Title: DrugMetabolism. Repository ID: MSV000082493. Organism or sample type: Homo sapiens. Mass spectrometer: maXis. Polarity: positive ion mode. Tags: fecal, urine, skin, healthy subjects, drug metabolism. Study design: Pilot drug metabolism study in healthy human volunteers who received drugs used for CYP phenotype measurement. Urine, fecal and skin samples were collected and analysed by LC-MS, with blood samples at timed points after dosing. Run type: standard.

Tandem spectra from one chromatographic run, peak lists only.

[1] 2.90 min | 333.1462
dominant (> 60 %): 333.1460 | minor (5–25 %): 150.0886 / 152.0885 / 182.0620 / 300.1669 | trace (≤ 5 %): 120.0760 / 136.0728 / 151.0956 / 168.1004 / 183.0627 / 184.0605 / 285.1403 / 299.1570 / 301.1688 / 331.1304

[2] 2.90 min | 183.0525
dominant (> 60 %): 183.0528 | major (25–60 %): 141.9561 / 159.9668 | minor (5–25 %): 90.9418 / 97.9620 / 113.9587 / 168.0289 / 177.9764 | trace (≤ 5 %): 88.9255 / 99.9439 / 112.9464 / 114.9314 / 115.9438 / 124.9531 / 125.9588 / 127.0913 / 130.9613 / 131.9718 / 140.0314 / 142.9602 / 148.9883 / 154.0809 / 160.9526 / 161.9605 / 165.0517 / 169.0357

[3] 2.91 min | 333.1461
dominant (> 60 %): 333.1463 | major (25–60 %): 182.0621 | minor (5–25 %): 150.0881 / 152.0870 / 300.1656 / 331.1304 | trace (≤ 5 %): 120.0789 / 136.0750 / 151.0941 / 153.0882 / 168.1001 / 183.0642 / 299.1595

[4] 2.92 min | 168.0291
dominant (> 60 %): 151.0960 | major (25–60 %): 136.0742 / 168.0306 | minor (5–25 %): 84.9551 / 96.0574 / 122.0919 / 140.0306 / 150.0922 / 152.0999 | trace (≤ 5 %): 102.9584 / 108.0782 / 120.0764 / 122.9501 / 135.9783 / 137.0759 / 157.9755 / 162.0165 / 163.0042

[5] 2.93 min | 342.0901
dominant (> 60 %): 342.0899 | minor (5–25 %): 134.0464 / 163.0722 / 213.0551 / 216.1530 / 228.8625 / 299.0416 / 301.8672 / 309.9058 / 321.9120 / 325.3492 / 328.1268 | trace (≤ 5 %): 105.0281 / 115.9592 / 170.9717 / 193.0018 / 196.0330 / 209.9785 / 218.8629 / 220.9895 / 225.0862 / 233.9671 / 243.0533 / 264.9045 / 266.9430 / 271.8466 / 282.8980 / 283.0963 / 286.0518 / 294.8683 / 296.1011 / 313.2082 / 315.0031 / 325.9186 / 326.0607 / 327.0407

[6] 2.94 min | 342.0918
dominant (> 60 %): 342.0913 | minor (5–25 %): 105.0285 / 133.0861 / 163.0746 / 178.9740 / 192.9736 / 194.9347 / 202.9530 / 211.0588 / 223.0644 / 237.2074 / 240.0154 / 249.9130 / 252.0890 / 257.9730 / 264.8813 / 264.9142 / 265.0847 / 266.0222 / 270.8663 / 277.9934 / 279.9537 / 284.0986 / 286.8931 / 290.1116 / 294.8748 / 297.3727 / 297.9640 / 301.8550 / 316.8559 / 317.8799 / 328.0693 / 335.9027 / 338.9558 | trace (≤ 5 %): 283.0262 / 332.8516

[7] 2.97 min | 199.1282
dominant (> 60 %): 199.1296 | major (25–60 %): 176.9701 | minor (5–25 %): 90.9474 / 128.9439 / 137.9173 / 141.9544 / 142.9642 / 146.9560 / 151.9787 / 158.9605 / 174.9699 / 176.0154 / 177.9581 / 177.9753 / 192.9877 | trace (≤ 5 %): 125.9599 / 132.9529 / 145.9409 / 151.9557 / 170.9576 / 181.1393 / 194.9647

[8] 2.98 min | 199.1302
dominant (> 60 %): 199.1279 | major (25–60 %): 176.9685 | minor (5–25 %): 91.0468 / 121.0620 / 125.1315 / 126.9619 / 127.0375 / 128.9483 / 135.9492 / 138.0653 / 140.9483 / 141.0735 / 141.9682 / 145.9714 / 146.9568 / 153.9518 / 158.9580 / 159.9662 / 176.0088 / 177.9813 / 182.0889 / 186.1176 / 191.0908 | trace (≤ 5 %): 111.0751 / 141.9464 / 148.9675 / 161.2105

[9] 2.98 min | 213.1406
dominant (> 60 %): 213.1407 | minor (5–25 %): 100.9678 / 131.9292 / 145.0418 / 149.9401 / 162.0058 / 189.9410 / 195.1302 | trace (≤ 5 %): 102.9435 / 113.9600 / 119.9465 / 131.0738 / 146.0435 / 152.9457 / 172.9500 / 172.9691 / 188.0105 / 188.9189 / 188.9851 / 189.9840 / 197.1104

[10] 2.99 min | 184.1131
dominant (> 60 %): 159.9664 | major (25–60 %): 141.9577 | minor (5–25 %): 90.9438 / 97.9587 / 113.9595 / 131.9722 / 148.9776 / 160.9713 / 161.0970 / 163.1166 / 177.9800 / 184.1162 | trace (≤ 5 %): 74.9311 / 106.9364 / 107.9477 / 144.0893 / 145.1026 / 149.9822 / 164.9800 / 178.9700 / 179.1024

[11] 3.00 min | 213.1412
dominant (> 60 %): 213.1412 | minor (5–25 %): 125.9834 / 131.0244 / 131.9283 / 145.0434 / 149.9323 / 172.9625 / 179.0992 / 195.1280 / 196.1307 / 197.1147 | trace (≤ 5 %): 116.9626 / 117.9929 / 127.0305 / 131.9517 / 139.1047 / 146.9351 / 159.0601 / 162.0155 / 170.8588 / 188.9509 / 191.0009 / 191.9472

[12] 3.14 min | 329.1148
dominant (> 60 %): 329.1138 | major (25–60 %): 298.1197 / 313.1470 | minor (5–25 %): 282.8832 / 284.8847 / 288.0894 / 299.0644 / 299.1219 / 310.0682 / 314.0856 / 314.1392 | trace (≤ 5 %): 84.9545 / 147.0416 / 203.9010 / 209.0965 / 227.0746 / 237.9960 / 238.8817 / 241.0276 / 246.8570 / 252.1180 / 254.8896 / 264.8722 / 265.0069 / 265.9127 / 282.1195 / 282.1566 / 287.8970 / 305.7810 / 307.2097 / 307.8506 / 307.8921 / 313.1053 / 315.1065 / 316.8822 / 317.1231

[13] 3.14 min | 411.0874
dominant (> 60 %): 330.1242 | major (25–60 %): 315.0951 | minor (5–25 %): 152.9724 / 163.0016 / 181.0555 / 196.9814 / 202.8902 / 204.9633 / 241.0326 / 251.8597 / 266.0827 / 266.1731 / 285.9959 / 300.0763 / 301.9861 / 303.2962 / 308.9375 / 315.0451 / 316.0942 / 326.3422 / 328.1261 / 329.1085 / 330.0099 / 331.1307 / 332.1168 / 342.0103 / 346.0386 / 347.8576 / 351.0325 / 354.8316 / 355.1063 / 359.2546 / 359.8038 / 388.9210 / 395.9561 / 406.9083

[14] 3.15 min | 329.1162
dominant (> 60 %): 329.1143 | minor (5–25 %): 208.8794 / 282.8826 / 298.1181 / 313.1413 / 315.0941 | trace (≤ 5 %): 149.9976 / 186.0043 / 217.8697 / 228.9275 / 230.9170 / 235.0626 / 238.9149 / 240.8538 / 244.8918 / 252.1124 / 255.0973 / 263.9009 / 278.1128 / 280.8766 / 280.9271 / 281.9149 / 283.1025 / 283.8792 / 284.9259 / 287.2023 / 287.8428 / 295.8824 / 299.1264 / 307.2085 / 308.9142 / 310.0685 / 312.2621 / 313.0734 / 314.0885 / 324.8789

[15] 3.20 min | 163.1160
dominant (> 60 %): 101.0948 / 137.0532 / 140.0570 / 163.1177 | major (25–60 %): 75.0195 / 83.0552 / 83.0763 / 84.9530 / 89.0474 / 94.0302 / 96.9970 / 135.0862 / 136.0282 / 148.0553 / 151.0634 / 153.9468 / 160.0705 | minor (5–25 %): 116.9671 / 131.9638 / 143.9939

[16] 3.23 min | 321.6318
dominant (> 60 %): 285.1422 / 300.1630 | major (25–60 %): 136.0728 / 152.0857 / 301.1744 | minor (5–25 %): 98.9799 / 149.0836 / 162.9998 / 165.0947 / 167.9397 / 172.0399 / 180.0694 / 185.9201 / 200.0865 / 205.0164 / 219.8942 / 222.8523 / 233.9641 / 256.1336 / 257.1432 / 257.1709 / 258.1348 / 263.0400 / 270.1117 / 271.1674 / 274.8557 / 276.9067 / 277.0964 / 279.8547 / 282.0653 / 282.1571 / 283.0684 / 286.1384 / 299.1535 / 302.1645 / 310.0631

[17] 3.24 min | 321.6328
dominant (> 60 %): 300.1638 | major (25–60 %): 152.0869 / 285.1445 | minor (5–25 %): 119.0823 / 131.9708 / 136.0755 / 150.0695 / 152.0129 / 161.0571 / 163.0284 / 185.1048 / 188.9506 / 203.9287 / 211.9442 / 216.8772 / 217.8486 / 238.8171 / 239.0514 / 256.0486 / 263.0923 / 267.0641 / 267.1484 / 274.8445 / 277.9237 / 280.0143 / 280.0787 / 281.1486 / 282.1506 / 286.1463 / 296.9239 / 299.1526 / 299.8400 / 301.1689 / 303.1003 / 303.1982 / 305.2180

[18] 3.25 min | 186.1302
dominant (> 60 %): 163.1133 | major (25–60 %): 145.1024 / 163.9390 / 181.1255 / 186.1305 | minor (5–25 %): 96.0128 / 98.9797 / 105.9310 / 114.9539 / 127.0917 / 128.9452 / 131.9765 / 141.9671 / 143.9560 / 145.9339 / 147.0977 / 159.9628 / 161.0906 / 161.9427 / 161.9700 / 170.9548 / 181.0108 / 181.9493 / 182.1187 | trace (≤ 5 %): 93.0327 / 107.0416 / 113.9607 / 116.9672 / 130.9936 / 141.9523 / 146.0884 / 146.9453 / 153.9524 / 162.9977 / 179.9487 / 179.9823

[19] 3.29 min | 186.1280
dominant (> 60 %): 163.1138 | major (25–60 %): 181.1238 | minor (5–25 %): 75.0194 / 78.0006 / 79.0139 / 92.9389 / 102.9442 / 103.0172 / 113.9601 / 114.9541 / 115.9606 / 116.9573 / 117.9765 / 119.9731 / 127.0947 / 128.9452 / 135.9425 / 136.9487 / 145.1013 / 145.9272 / 146.9624 / 153.9491 / 159.9641 / 161.9694 / 162.9975 / 163.9350 / 164.1118 / 167.9728 / 177.0100 / 179.9460 / 180.0195 / 181.9485 / 182.1331 / 186.1259 | trace (≤ 5 %): 144.9926 / 180.9902

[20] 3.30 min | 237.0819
dominant (> 60 %): 237.0824 | major (25–60 %): 167.0732 / 207.0661 / 228.0734 | minor (5–25 %): 128.9486 / 146.0845 / 151.9788 / 153.9504 / 163.1060 / 164.0545 / 178.9785 / 181.9668 / 191.9414 / 195.1156 / 197.0084 / 209.0720 / 213.9180 / 215.9888 / 219.0611 / 229.0665 / 232.0247 | trace (≤ 5 %): 156.9887 / 164.0857 / 179.0652 / 182.0672 / 188.9549 / 193.0847 / 194.9298 / 197.9793 / 207.8902 / 208.0362 / 208.9222 / 215.9654 / 226.8427 / 231.9335

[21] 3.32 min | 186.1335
dominant (> 60 %): 163.1120 | major (25–60 %): 127.0890 | minor (5–25 %): 79.0155 / 84.9532 / 107.0547 / 114.9484 / 116.9599 / 118.9422 / 123.9387 / 128.9418 / 131.9458 / 135.9848 / 141.0859 / 141.9718 / 143.9559 / 144.0592 / 145.9272 / 145.9516 / 149.0648 / 150.9567 / 153.9566 / 157.9711 / 159.9678 / 161.9397 / 161.9628 / 162.0027 / 163.0033 / 163.9486 / 164.9327 / 166.9786 / 168.9783 / 169.9811 / 179.9717 / 180.9800 / 181.1238 / 181.9472

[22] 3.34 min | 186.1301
dominant (> 60 %): 163.1122 | major (25–60 %): 181.1245 | minor (5–25 %): 75.0181 / 79.0135 / 93.0325 / 114.9634 / 127.0930 / 132.9668 / 143.9553 / 144.9881 / 145.1033 / 146.9564 / 161.9635 / 163.9378 / 164.1182 / 179.9601 / 181.9502 / 182.1289 / 186.1305 | trace (≤ 5 %): 74.9300 / 77.0002 / 83.0820 / 84.9550 / 89.0349 / 97.0194 / 107.0417 / 114.9502 / 123.9458 / 128.9473 / 131.9699 / 135.0841 / 153.9483 / 158.9841 / 161.9397 / 163.8718 / 171.9045

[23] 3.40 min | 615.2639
dominant (> 60 %): 329.1144 | minor (5–25 %): 141.1246 / 238.9089 / 256.8883 / 273.0556 / 299.1628 / 314.1029 / 330.1176 / 331.1157 / 335.0131 / 351.9488 / 375.0317 / 393.3434 / 436.7721 / 442.1362 / 462.8728 / 496.4887 / 513.4631 / 537.7379 / 537.8067 / 543.2588 / 548.8467 / 550.4581 / 551.0041 / 552.2476 / 553.7527 / 554.9406 / 565.9122 / 568.0546 / 581.2576 / 592.4813 | trace (≤ 5 %): 210.9706 / 265.0157 / 438.7294 / 481.0109 / 522.3289

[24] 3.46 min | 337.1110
dominant (> 60 %): 318.8655 | major (25–60 %): 141.0882 / 172.9881 / 179.0185 / 209.0364 / 224.9044 / 242.9561 / 244.8642 / 253.0130 / 254.8540 / 258.8592 / 262.0562 / 268.2857 / 278.9026 / 279.8962 / 283.9809 / 289.8601 / 290.8771 / 292.0213 / 296.0352 / 301.8043 / 302.2997 / 304.9441 / 311.1475 / 314.8575 / 316.8903 / 331.2117 / 335.1729

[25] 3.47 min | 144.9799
dominant (> 60 %): 121.9621 | major (25–60 %): 144.9789 | minor (5–25 %): 84.9537 / 118.0605 / 122.0189 / 131.9545 / 135.0067 / 136.9540 | trace (≤ 5 %): 104.0062 / 127.0358

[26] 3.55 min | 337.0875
dominant (> 60 %): 200.8714 / 274.9453 / 279.0294 / 314.8480 / 314.8722 | major (25–60 %): 179.9728 / 208.8881 / 223.8664 / 227.0379 / 239.8548 / 240.0422 / 270.8360 / 276.8673 / 279.1001 / 286.8813 / 294.0843 / 295.1065 / 297.1399 / 309.0620 / 309.9069 / 311.8994 / 312.0058 / 312.0897 / 313.0995 / 313.9434 / 332.8295

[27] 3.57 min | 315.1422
dominant (> 60 %): 300.1662 | major (25–60 %): 149.0592 / 152.0868 / 285.1449 | minor (5–25 %): 140.1062 / 141.9572 / 149.0366 / 150.0569 / 150.0898 / 153.0904 / 156.1737 / 166.0930 / 190.0170 / 235.9990 / 239.0976 / 251.9344 / 253.0273 / 254.1283 / 257.8640 / 266.9003 / 267.1019 / 269.9392 / 272.0870 / 273.8838 / 282.1257 / 282.8962 / 284.9283 / 289.9757 / 293.1031 / 299.0679 / 299.1638 / 301.1658 / 302.1289 / 308.9156 / 311.8820 / 313.1984

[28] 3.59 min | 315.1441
dominant (> 60 %): 149.0565 / 152.0867 / 285.1455 / 300.1664 | major (25–60 %): 149.0806 / 253.1548 / 273.0828 | minor (5–25 %): 115.9498 / 133.9678 / 150.0567 / 157.0809 / 166.0818 / 168.9932 / 169.9611 / 179.1072 / 208.9636 / 238.9153 / 239.1044 / 256.9043 / 257.9815 / 266.9020 / 270.0855 / 270.1144 / 271.1277 / 271.1615 / 274.0732 / 286.1497 / 291.9029 / 293.0478 / 299.1576 / 300.0739 / 301.1734 / 302.1668 / 307.9273 / 313.0356 / 313.1523

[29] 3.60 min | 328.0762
dominant (> 60 %): 310.0663 | major (25–60 %): 282.8846 | minor (5–25 %): 160.9595 / 161.0136 / 171.0208 / 176.0934 / 178.9741 / 192.0837 / 208.8829 / 218.8568 / 229.0870 / 235.8803 / 236.8790 / 238.0413 / 246.8581 / 246.9000 / 254.8889 / 258.0782 / 258.9217 / 261.9233 / 262.8452 / 264.8725 / 277.9109 / 280.8946 / 281.0297 / 282.0740 / 283.9167 / 286.8821 / 287.9271 / 298.9239 / 305.8955 / 306.7974 / 311.0607 / 315.0892 / 322.8902 / 326.0188

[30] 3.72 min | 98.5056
dominant (> 60 %): 86.9979 / 96.0052 | minor (5–25 %): 78.0497 / 90.9423

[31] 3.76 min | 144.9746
dominant (> 60 %): 121.9628 | minor (5–25 %): 84.9590 / 91.9336 / 117.9560 / 131.9564 / 133.0494 / 133.9594 / 135.0070 | trace (≤ 5 %): 122.0158 / 123.9627

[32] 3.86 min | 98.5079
dominant (> 60 %): 86.9999 / 96.0052 | minor (5–25 %): 77.9945 / 86.0006 / 89.9356 / 90.9427

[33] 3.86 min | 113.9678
dominant (> 60 %): 90.9431 | major (25–60 %): 108.9544 | minor (5–25 %): 100.9398 | trace (≤ 5 %): 87.0014 / 92.9460

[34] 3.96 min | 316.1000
dominant (> 60 %): 149.0571 / 316.1012 | major (25–60 %): 272.0835 | minor (5–25 %): 97.0978 / 165.0238 / 178.9764 / 214.8837 / 225.9022 / 227.0577 / 242.8802 / 245.9013 / 254.8397 / 268.9091 / 269.0923 / 269.9660 / 272.8607 / 273.0858 / 279.9008 / 284.2216 / 285.1414 / 291.9180 / 291.9575 / 292.9304 / 295.9315 / 296.9191 / 299.0663 / 300.0675 / 301.0775 / 306.9760 / 312.8959 / 314.0923 / 314.3568

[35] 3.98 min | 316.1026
dominant (> 60 %): 149.0544 / 316.1028 | major (25–60 %): 155.1376 / 171.0247 / 254.8484 / 260.9211 / 267.8818 / 268.0917 / 270.8564 / 272.0771 / 272.8622 / 274.0972 / 291.0986 / 294.9022 / 295.8740 / 300.0730 / 300.9159 | minor (5–25 %): 90.8973 / 105.0281 / 114.9790 / 141.9563 / 150.0279 / 150.9679 / 156.9866 / 159.9694 / 176.1488 / 206.9882 / 222.8581 / 223.9224 / 228.1295 / 234.8843 / 251.1111 / 280.9239 / 286.9325 / 293.8870 / 314.0376

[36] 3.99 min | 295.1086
dominant (> 60 %): 272.0943 | major (25–60 %): 273.0938 | minor (5–25 %): 149.9833 / 191.0342 / 193.1205 / 195.1716 / 207.0230 / 213.0184 / 213.0516 / 215.8894 / 227.9579 / 231.0683 / 237.8638 / 248.9244 / 249.0740 / 253.8338 / 253.8775 / 254.0807 / 254.1026 / 254.8425 / 258.8687 / 259.0155 / 267.0891 / 269.0493 / 270.0970 / 270.9852 / 273.0110 / 290.0999 / 290.8732 / 290.9790

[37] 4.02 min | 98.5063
dominant (> 60 %): 86.9995 / 96.0046 | minor (5–25 %): 90.9436 | trace (≤ 5 %): 77.9934 / 86.0021 / 87.9971 / 89.9383 / 89.9634

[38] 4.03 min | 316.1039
dominant (> 60 %): 272.0806 / 316.1012 | major (25–60 %): 149.0553 / 150.0531 / 150.0778 / 254.8352 / 300.0740 | minor (5–25 %): 95.0467 / 97.0574 / 115.9575 / 151.9359 / 159.9636 / 163.0737 / 193.8544 / 207.0312 / 209.8763 / 228.9214 / 233.9010 / 234.8916 / 235.8687 / 248.9160 / 260.8943 / 266.9193 / 267.0160 / 272.8420 / 273.0776 / 288.8692 / 294.9032 / 300.1024 / 301.0755 / 301.3351 / 314.0951

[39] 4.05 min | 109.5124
dominant (> 60 %): 86.9994 / 96.0047 | major (25–60 %): 99.0073 | minor (5–25 %): 77.9930 / 95.0078 / 99.9446 / 104.0113 / 106.0100 | trace (≤ 5 %): 82.9907 / 86.0024 / 90.9001 / 97.0113 / 98.0098 / 101.9389 / 108.0107

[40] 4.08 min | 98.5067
dominant (> 60 %): 86.9999 | major (25–60 %): 96.0047 | minor (5–25 %): 86.0058
